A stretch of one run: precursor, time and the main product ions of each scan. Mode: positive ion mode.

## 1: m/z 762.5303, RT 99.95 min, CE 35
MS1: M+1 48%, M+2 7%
744.2841	100
664.3766	38
603.1844	25
704.4919	25
727.3545	25
508.2925	23
646.1063	21
507.2305	21
342.9127	20
726.3012	19
708.4910	19
500.3133	18
352.7497	17
631.7663	17
491.5513	17
632.5106	16
450.8817	16
668.8993	16

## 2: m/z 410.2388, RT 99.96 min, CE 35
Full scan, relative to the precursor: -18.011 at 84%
392.4384	100
351.9408	53
391.3523	30
350.3904	20
322.2840	17
238.0738	14
296.2753	13
338.1409	9
260.3229	9
348.2273	8
315.3508	8
205.9901	7
280.1555	6
196.0695	6
374.2656	5
178.9848	5
177.0284	5
276.2561	5

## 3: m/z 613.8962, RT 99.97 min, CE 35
595.4260	100
553.4212	73
596.5198	61
525.3948	58
577.7726	25
441.2465	25
555.3541	21
407.3846	20
484.4520	19
556.5654	19
538.7157	18
221.0643	18
567.1856	18
353.1687	17
494.2781	16
481.5541	16
391.3851	16
569.5265	16

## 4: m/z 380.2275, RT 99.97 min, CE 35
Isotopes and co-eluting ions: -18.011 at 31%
362.1691	100
279.1789	63
363.2622	17
320.3143	14
345.2343	11
112.9142	10
322.2407	7
318.1138	7
333.9908	6
338.2138	6
197.0515	5
120.9464	5
339.1521	5
301.9016	5
282.2829	4
165.9349	4
251.2451	4
336.9547	4

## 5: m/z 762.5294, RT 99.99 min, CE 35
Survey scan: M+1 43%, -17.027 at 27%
744.7148	100
702.7139	98
728.1418	72
743.8936	65
745.3905	50
687.7144	49
674.5736	47
353.3778	43
700.3525	42
648.5110	42
716.5695	42
606.0821	34
428.9748	34
630.3552	33
742.6525	30
708.7157	29
391.4382	28
679.1848	24

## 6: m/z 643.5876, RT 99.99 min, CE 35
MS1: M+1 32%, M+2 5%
626.5200	100
609.1993	67
586.4413	50
627.4007	45
600.6257	38
373.1044	24
584.4869	21
362.4117	20
556.3865	19
573.3771	19
381.1304	18
286.9181	17
201.9812	16
372.3414	15
527.3051	14
370.9215	13
595.3297	12
401.8198	12

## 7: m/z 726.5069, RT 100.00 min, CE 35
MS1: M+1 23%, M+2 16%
709.0987	100
597.1130	51
691.4117	29
666.3909	22
695.3918	16
681.6797	16
597.7893	16
637.5886	15
617.5276	15
433.4295	15
578.2861	15
649.5839	12
538.1827	11
369.0019	10
414.5040	10
375.0712	10
622.3690	10
709.7755	9

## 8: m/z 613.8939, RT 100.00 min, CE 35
595.5816	100
596.4882	53
307.3687	36
553.2119	30
253.0867	24
294.8906	23
525.2086	23
407.3793	20
578.4100	20
539.1293	20
469.3920	18
367.3828	18
423.1212	17
421.1403	16
577.6924	15
425.1519	12
509.4522	12
507.3536	12

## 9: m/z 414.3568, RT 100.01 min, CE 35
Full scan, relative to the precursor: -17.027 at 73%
396.2843	100
397.2477	56
383.1654	37
368.4416	33
379.1915	26
324.2482	16
223.1045	15
310.0771	15
267.0705	14
295.2516	14
340.9967	13
195.9628	13
335.8448	12
312.3788	11
214.0448	11
302.2333	10
340.3160	10
240.1567	10

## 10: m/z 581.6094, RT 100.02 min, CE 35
563.3903	100
521.1157	47
564.3101	35
545.1678	18
407.4435	16
364.8427	16
437.2596	15
349.1085	15
222.9998	14
507.2425	14
435.3505	13
439.2656	13
547.3738	12
351.1310	12
367.2053	12
463.4537	11
535.3615	11
451.4489	11

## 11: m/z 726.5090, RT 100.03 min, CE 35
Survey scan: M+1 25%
597.4337	100
709.2246	100
708.2889	40
309.2822	35
695.3925	23
645.4102	21
448.3093	19
553.8199	16
614.5189	16
612.1412	15
615.2595	15
668.4184	15
552.6048	15
513.2933	15
480.4578	13
691.3815	13
508.7948	11
454.3040	11

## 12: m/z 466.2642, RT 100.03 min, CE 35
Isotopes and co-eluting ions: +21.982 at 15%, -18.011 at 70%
447.2260	100
431.4865	70
406.3158	67
448.0935	58
404.2589	57
242.2230	51
407.4331	51
422.3739	44
158.9693	35
351.0084	33
405.1720	30
324.0858	30
436.3766	28
350.3990	26
423.2660	25
448.9066	25
336.4014	22
270.1279	20

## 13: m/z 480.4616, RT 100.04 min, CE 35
462.4218	100
350.2504	23
423.1514	22
420.3330	18
392.9477	18
409.2777	16
463.3598	16
416.1131	13
434.2882	12
349.2754	12
280.1884	9
439.8050	8
379.3234	8
239.1023	8
427.2372	8
435.1487	8
436.1205	8
466.2615	8

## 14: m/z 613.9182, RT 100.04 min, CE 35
596.3760	100
539.1362	81
595.3436	78
577.0563	76
483.4183	54
470.3853	46
365.2685	42
513.3688	42
465.3897	41
553.3420	41
597.2277	36
423.3392	35
524.7480	31
425.4543	31
395.6824	30
342.1998	29
307.2136	29
568.3424	29

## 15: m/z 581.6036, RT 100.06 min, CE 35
563.1061	100
521.3756	67
563.7678	41
564.4448	38
493.1428	36
535.4854	33
523.3727	28
545.1379	21
476.9404	19
451.6512	18
407.3336	18
435.2700	16
353.1559	15
237.2500	14
490.2211	13
537.2106	13
507.4036	13
295.0239	13

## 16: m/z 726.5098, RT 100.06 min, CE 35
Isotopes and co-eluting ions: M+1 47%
597.4747	100
709.1216	77
690.6150	28
707.8326	26
684.7021	16
383.3215	14
538.5402	14
691.3259	13
677.5790	12
384.4377	12
568.5068	12
407.3906	10
491.2894	10
596.3779	10
531.3983	10
586.4557	9
574.0851	9
484.4488	9

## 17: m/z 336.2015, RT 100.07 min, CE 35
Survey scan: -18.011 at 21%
319.0423	100
318.3243	61
300.7048	39
123.0582	31
201.0110	29
260.1570	17
115.0821	15
195.0625	15
306.2369	15
196.1381	13
261.1590	12
248.0056	11
277.3009	11
202.2581	11
251.2931	11
208.2097	11
292.2855	10
207.1517	8

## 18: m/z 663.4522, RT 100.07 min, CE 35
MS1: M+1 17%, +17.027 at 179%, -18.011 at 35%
607.4011	100
551.3450	49
606.7687	13
603.3881	10
645.5086	9
495.2489	4
644.7502	4
605.4334	3
619.4808	2
542.9570	2

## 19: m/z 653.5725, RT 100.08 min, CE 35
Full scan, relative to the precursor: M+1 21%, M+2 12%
383.4082	100
636.3108	72
384.3859	57
637.3826	53
600.3776	44
219.1201	43
619.3502	33
605.6005	29
594.2388	26
369.1730	25
201.0880	24
214.9817	23
401.1520	23
465.2543	23
355.2777	23
566.3807	23
408.0677	20
223.0350	20

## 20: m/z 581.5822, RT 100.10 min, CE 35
563.3500	100
521.3949	32
335.1400	24
564.3087	23
435.3928	19
493.3403	18
545.2880	18
481.5878	16
447.3171	15
282.0826	14
351.2019	14
337.3352	13
535.4442	12
507.5496	12
325.2803	12
309.1205	11
449.3561	11
422.9637	11

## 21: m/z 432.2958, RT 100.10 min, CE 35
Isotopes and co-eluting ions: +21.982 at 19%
414.4744	100
413.4665	68
283.2059	27
232.0782	25
398.2663	25
180.8217	24
415.3890	17
242.8643	16
285.3347	15
345.0074	13
379.2155	12
376.2863	11
396.9469	11
344.2261	11
418.4917	10
308.1946	10
305.2032	10
322.3533	9

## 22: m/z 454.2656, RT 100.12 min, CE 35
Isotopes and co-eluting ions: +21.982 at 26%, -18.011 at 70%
436.3131	100
266.1566	58
435.3883	33
437.1840	27
377.2268	22
326.7745	21
318.6942	21
404.4879	20
254.3152	17
375.3963	17
310.0506	15
423.3558	15
384.3849	13
220.2720	13
312.2532	12
407.9892	12
280.0671	11
262.9947	11

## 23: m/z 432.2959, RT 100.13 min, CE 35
414.2007	100
415.2928	49
388.0529	17
179.1590	11
375.3124	10
390.2335	9
344.0167	9
244.1853	9
241.1429	8
263.0985	8
332.1411	8
370.4022	7
250.2603	6
374.1545	6
400.1673	5
224.1323	5
396.0682	5
386.3548	4

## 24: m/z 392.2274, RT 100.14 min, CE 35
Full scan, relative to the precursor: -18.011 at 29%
359.4234	100
364.2764	63
334.2595	57
375.3306	54
332.2560	49
300.2863	45
329.3438	44
304.2690	42
330.2877	37
338.3282	31
336.2721	28
348.0361	26
346.7372	24
262.0655	22
190.1054	18
253.0562	17
256.0661	17
249.9841	16

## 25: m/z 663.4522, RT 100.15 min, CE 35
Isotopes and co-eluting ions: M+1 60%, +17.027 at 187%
607.2812	100
551.3296	55
645.5889	9
495.3280	8
603.3536	8
627.3331	3

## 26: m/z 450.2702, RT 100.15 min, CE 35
432.2353	100
391.8791	17
348.4235	14
433.2886	12
390.4722	10
406.2971	8
304.0801	8
388.3353	7
170.0805	6
332.3407	6
358.8384	6
397.1470	5
418.8984	5
164.9148	5
299.0800	5
289.2658	4
263.0998	4
274.9645	4

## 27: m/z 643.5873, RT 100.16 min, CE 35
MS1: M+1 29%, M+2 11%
625.4151	100
585.4334	32
626.3612	25
413.3351	20
511.1993	20
411.2808	20
325.3338	14
437.2907	14
555.3943	14
607.2655	13
471.2462	12
323.1743	12
469.3795	12
339.3904	11
608.5648	11
415.1821	11
391.3488	11
515.6845	10

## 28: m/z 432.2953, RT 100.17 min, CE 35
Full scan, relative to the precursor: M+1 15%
414.3232	100
413.4493	23
375.1973	19
415.4192	17
395.8615	16
169.0413	12
373.3355	11
210.1257	10
411.4801	10
275.8255	10
408.8274	9
355.3825	9
293.0490	8
194.1663	8
396.9464	8
371.3528	7
266.2113	7
300.3108	7

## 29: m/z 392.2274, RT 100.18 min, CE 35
188.1380	100
333.2458	94
356.2354	56
262.1511	50
167.0796	46
373.2887	43
179.0912	41
334.3331	41
349.2862	39
292.2533	38
364.0971	34
387.2880	30
315.3236	29
350.2436	27
316.2354	27
249.9739	25
347.9233	24
190.1025	23

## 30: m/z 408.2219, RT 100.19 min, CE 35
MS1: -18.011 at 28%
390.3926	100
349.3849	10
345.1605	6
361.2009	6
316.3582	5
225.1520	5
192.0244	4
168.0674	3
366.2826	3
367.2680	3
388.4064	3
325.3799	3
372.1435	3
307.1848	3
293.0219	3
405.8684	3
379.4067	2

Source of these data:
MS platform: LTQ-FT (Thermo Fisher Scientific)
This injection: blank or medium control
Data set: LC-MS analysis of parsley
